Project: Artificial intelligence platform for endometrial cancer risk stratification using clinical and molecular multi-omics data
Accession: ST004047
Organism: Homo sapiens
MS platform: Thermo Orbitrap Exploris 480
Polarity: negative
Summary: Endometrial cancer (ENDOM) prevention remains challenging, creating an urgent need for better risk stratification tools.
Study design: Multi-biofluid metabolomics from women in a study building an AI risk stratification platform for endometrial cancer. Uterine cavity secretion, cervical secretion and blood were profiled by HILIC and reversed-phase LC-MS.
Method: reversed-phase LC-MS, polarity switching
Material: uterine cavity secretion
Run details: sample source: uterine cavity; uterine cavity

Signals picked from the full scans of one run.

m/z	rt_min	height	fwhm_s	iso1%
777.379	4.96	3.9e5	4	55
306.077	4.97	1.6e6	14	-
96.970	4.97	1.5e6	15	-
558.765	4.97	9.8e5	3	52
159.103	4.97	9.2e5	4	-
141.092	4.97	6.6e5	8	-
315.099	4.97	6.0e5	7	-
174.002	4.97	5.4e5	88	-
203.002	4.99	1.6e6	6	10
83.025	4.99	1.0e6	4	-
136.040	4.99	6.1e5	4	-
201.113	4.99	4.7e5	13	-
250.014	4.99	4.6e5	130	-
552.747	4.99	4.5e5	4	57
225.008	4.99	4.3e5	3	-
238.072	5.00	2.1e6	3	14
124.007	5.00	1.1e6	3	-
317.114	5.00	8.2e5	4	19
167.108	5.00	5.1e5	8	-
273.125	5.00	4.0e5	4	-
418.160	5.01	7.9e5	5	43
548.776	5.01	5.0e5	4	75
446.100	5.01	3.8e5	4	-
210.077	5.02	1.5e6	3	12
230.997	5.02	9.5e5	5	12
157.087	5.02	6.4e5	13	-
301.159	5.02	4.0e5	4	-
599.251	5.03	5.7e5	4	45
269.130	5.03	5.5e5	4	-
567.315	5.04	5.7e5	4	34
117.929	5.06	8.5e5	9	-
175.097	5.06	5.2e5	7	-
315.099	5.07	6.4e5	5	20
335.111	5.07	4.8e5	3	-
359.072	5.09	2.3e6	4	15
233.079	5.09	7.3e5	4	-
441.075	5.09	7.0e5	3	22
353.055	5.09	6.6e5	3	29
981.503	5.09	6.6e5	3	133
884.947	5.09	6.0e5	3	98
183.103	5.09	5.2e5	4	-
155.071	5.09	4.2e5	4	-
775.314	5.10	1.3e6	5	94
192.067	5.10	6.4e5	4	-
200.166	5.10	5.0e5	3	-
827.853	5.10	4.1e5	3	-
89.024	5.11	3.5e6	6	-
389.135	5.11	7.1e5	4	21
462.191	5.11	6.0e5	9	17
485.166	5.11	5.6e5	4	-
197.082	5.12	1.2e6	3	-
261.134	5.12	7.4e5	3	-
241.073	5.13	1.3e6	4	-
317.114	5.14	6.9e5	5	-
103.040	5.15	1.1e6	18	-
107.050	5.15	1.0e6	2	-
273.125	5.15	9.0e5	4	-
121.029	5.16	2.3e6	3	-
518.234	5.16	7.5e5	4	54
79.957	5.16	5.4e5	3	-
434.160	5.16	4.2e5	4	-
297.134	5.17	2.8e6	5	16
254.067	5.17	1.4e6	3	12
200.129	5.17	1.2e6	4	9
117.929	5.17	8.4e5	19	-
210.077	5.17	8.2e5	5	-
225.062	5.17	5.7e5	3	-
234.976	5.18	9.9e5	186	-
357.155	5.18	4.8e5	3	-
1072.168	5.18	4.7e5	3	-
369.155	5.20	4.0e6	4	16
107.050	5.20	3.5e6	5	9
381.107	5.20	1.7e6	3	27
96.970	5.20	1.5e6	9	-
315.135	5.20	1.4e6	3	16
403.088	5.20	6.4e5	5	-
363.105	5.20	4.3e5	3	-
391.137	5.20	3.9e5	4	-
428.219	5.20	3.7e5	3	-
271.985	5.21	3.3e6	6	6
79.957	5.21	1.5e6	5	-
124.007	5.21	1.0e6	5	-
971.986	5.21	9.6e5	3	108
377.031	5.21	8.5e5	4	-
73.029	5.21	8.0e5	55	-
397.003	5.21	6.8e5	3	-
269.010	5.21	6.7e5	6	-
285.989	5.21	4.1e5	263	-
982.975	5.21	3.8e5	3	93
252.012	5.22	4.2e6	5	10
144.045	5.22	3.5e6	4	8
167.035	5.22	3.0e6	5	10
321.135	5.22	7.5e5	3	-
83.014	5.22	6.9e5	4	-
249.038	5.22	6.3e5	4	-
123.045	5.22	6.2e5	5	-
375.120	5.22	5.1e5	3	-
357.059	5.22	4.0e5	3	-
83.025	5.23	1.2e6	15	-
604.836	5.23	9.1e5	3	47
327.265	5.23	8.4e5	4	-
692.305	5.23	4.9e5	3	-
970.510	5.23	3.7e5	3	-
96.960	5.24	2.4e6	10	-
122.033	5.24	1.8e6	3	-
460.686	5.24	6.6e5	3	49
690.802	5.24	5.5e5	3	66
101.061	5.25	2.5e6	5	7
310.018	5.25	6.5e5	4	-
225.040	5.25	4.3e5	3	-
143.071	5.26	6.1e5	7	-
341.244	5.26	5.2e5	4	-
165.041	5.27	1.7e6	5	-
182.989	5.27	6.6e5	5	-
96.970	5.29	1.4e6	6	-
571.264	5.29	1.4e6	4	61
112.986	5.29	1.3e6	7	-
504.283	5.29	4.2e5	4	-
354.276	5.30	5.4e5	3	-
464.216	5.30	4.7e5	3	57
843.418	5.30	4.7e5	5	54
707.762	5.31	2.4e6	5	84
273.124	5.31	6.0e5	5	-
996.460	5.31	5.5e5	3	121
543.281	5.31	4.1e5	3	-
248.002	5.31	3.8e5	5	-
718.753	5.32	1.1e6	4	74
464.179	5.32	6.1e5	5	59
77.420	5.32	5.7e5	5	-
204.012	5.32	5.6e5	5	-
661.253	5.32	5.3e5	6	54
77.476	5.32	4.3e5	5	-
139.007	5.32	4.0e5	11	-
89.024	5.33	3.4e6	10	-
174.056	5.33	1.1e6	4	-
917.425	5.33	6.3e5	4	91
256.059	5.33	4.3e5	4	-
130.066	5.33	4.0e5	5	-
183.103	5.33	3.7e5	6	-
719.852	5.34	6.4e5	3	73
124.007	5.35	9.1e5	5	-
367.039	5.35	6.2e5	12	-
206.007	5.36	3.3e6	12	19
231.124	5.36	2.2e6	3	13
279.019	5.36	2.2e6	11	12
178.988	5.36	1.2e6	12	-
189.017	5.36	6.4e5	13	-
132.923	5.36	5.9e5	66	-
361.022	5.36	5.2e5	12	-
233.043	5.36	4.0e5	9	-
429.054	5.36	3.7e5	6	-
541.265	5.37	3.6e6	7	28
263.041	5.37	6.9e5	11	-
521.730	5.37	6.3e5	3	61
875.942	5.37	5.5e5	3	98
285.035	5.37	5.3e5	12	-
294.991	5.37	5.0e5	10	-
539.249	5.37	4.5e5	3	-
77.040	5.37	4.5e5	5	-
341.034	5.37	4.1e5	7	-
449.042	5.37	3.9e5	14	-
432.181	5.38	2.6e6	3	17
83.025	5.38	1.4e6	5	-
159.056	5.38	7.7e5	4	-
454.163	5.38	5.8e5	4	-
1161.288	5.38	5.4e5	5	62
357.109	5.38	5.2e5	3	-
1161.957	5.38	3.8e5	4	-
115.921	5.40	3.5e6	69	-
331.130	5.40	2.1e6	5	24
121.024	5.40	6.3e5	6	-
157.087	5.40	5.1e5	9	-
269.130	5.40	3.9e5	5	-
315.175	5.41	3.2e6	5	16
151.040	5.41	1.9e6	4	7
1161.621	5.41	5.5e5	3	-
768.905	5.41	4.5e5	3	91
103.040	5.42	1.1e6	13	-
555.277	5.42	4.7e5	3	-
375.120	5.43	9.6e5	4	-
125.097	5.43	9.4e5	2	-
269.150	5.43	6.3e5	4	-
514.183	5.43	6.2e5	3	27
209.079	5.44	4.1e6	4	10
343.141	5.44	2.3e6	4	17
96.970	5.44	1.5e6	7	-
662.350	5.44	9.8e5	3	57
291.083	5.44	8.5e5	4	-
300.135	5.44	6.4e5	3	-
245.139	5.44	5.2e5	4	-
321.085	5.45	7.5e5	5	25
146.966	5.46	3.8e6	42	-
213.113	5.46	6.4e5	5	-
617.737	5.47	1.3e6	5	69
158.061	5.47	9.9e5	3	-
223.028	5.47	9.0e5	4	-
243.124	5.47	7.3e5	8	-
127.001	5.47	6.5e5	80	-
1079.052	5.47	6.4e5	3	132
134.061	5.48	3.7e6	4	8
